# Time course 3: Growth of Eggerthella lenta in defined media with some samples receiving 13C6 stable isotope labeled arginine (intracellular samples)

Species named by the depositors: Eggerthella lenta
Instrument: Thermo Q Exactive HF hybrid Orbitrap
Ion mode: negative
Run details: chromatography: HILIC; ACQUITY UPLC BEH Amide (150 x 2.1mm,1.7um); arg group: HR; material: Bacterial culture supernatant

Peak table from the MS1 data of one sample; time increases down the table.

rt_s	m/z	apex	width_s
399	197.026	8.6e4	4
399	195.042	5.9e4	4
399	93.008	5.7e4	21
399	220.845	4.7e4	8
399	99.009	4.7e4	39
399	88.004	4.2e4	4
399	233.854	3.5e4	4
400	130.051	2.3e5	15
400	170.848	1.4e5	6
400	199.787	6.1e4	5
400	90.987	5.3e4	16
400	112.999	4.1e4	14
400	140.879	5.9e4	8
400	166.866	3.7e4	7
401	199.859	2.1e5	7
401	255.901	6.0e4	3
401	134.943	5.0e4	6
401	184.007	4.3e4	24
402	166.836	2.0e5	5
402	165.844	1.7e5	6
402	150.887	6.2e4	2
402	205.786	5.5e4	8
402	129.867	5.4e4	7
402	96.922	5.3e4	4
402	223.900	5.1e4	3
402	123.878	5.0e4	6
402	165.056	3.4e4	4
402	228.070	3.0e4	8
402	199.855	2.1e5	3
402	206.840	1.1e5	8
402	168.832	9.7e4	6
402	176.039	5.8e4	7
402	121.030	4.6e4	23
402	193.810	3.6e4	5
402	193.865	3.5e4	3
404	211.831	2.0e5	7
404	417.644	1.4e5	4
404	467.716	1.0e5	4
404	437.688	1.0e5	4
404	197.753	9.1e4	5
404	195.757	8.2e4	4
404	104.035	7.0e4	16
404	118.927	6.6e4	5
404	217.854	6.1e4	4
404	445.676	5.9e4	3
404	418.605	4.7e4	2
404	133.051	4.6e4	5
404	119.947	4.3e4	5
404	186.866	4.3e4	6
404	416.608	3.9e4	3
404	117.043	3.1e4	13
404	409.657	2.3e5	3
404	216.854	2.1e5	6
404	181.838	1.9e5	9
404	443.679	1.7e5	4
404	440.661	1.0e5	4
404	183.835	7.3e4	12
404	129.019	5.7e4	9
404	68.996	5.7e4	8
404	159.860	2.9e4	4
405	295.736	2.2e5	3
405	299.731	1.5e5	3
405	438.664	9.5e4	4
405	442.658	7.1e4	4
405	174.887	6.0e4	5
405	465.719	4.7e4	3
405	184.869	2.2e5	7
405	279.768	1.4e5	4
405	138.882	7.8e4	9
405	471.710	7.4e4	4
405	241.794	5.8e4	4
405	120.908	5.5e4	6
405	91.020	5.0e4	6
405	166.895	4.6e4	3
405	436.577	3.9e4	3
405	177.845	3.1e4	4
406	98.939	2.1e5	2
406	121.905	1.8e5	7
406	169.834	1.3e5	2
406	164.898	1.3e5	5
406	317.831	1.2e5	2
406	167.837	1.1e5	2
406	114.934	1.1e5	8
406	92.007	8.8e4	180
406	257.813	7.7e4	3
406	161.903	5.8e4	7
406	172.868	5.8e4	6
406	126.881	5.7e4	6
406	180.900	5.4e4	3
406	171.832	4.4e4	3
406	234.820	4.4e4	4
406	136.910	4.2e4	3
406	128.878	3.6e4	7
406	175.925	2.2e4	3
407	129.936	2.3e5	3
407	132.900	2.1e5	3
407	102.932	1.8e5	3
407	215.877	1.7e5	2
407	89.025	1.5e5	18
407	277.015	1.3e5	2
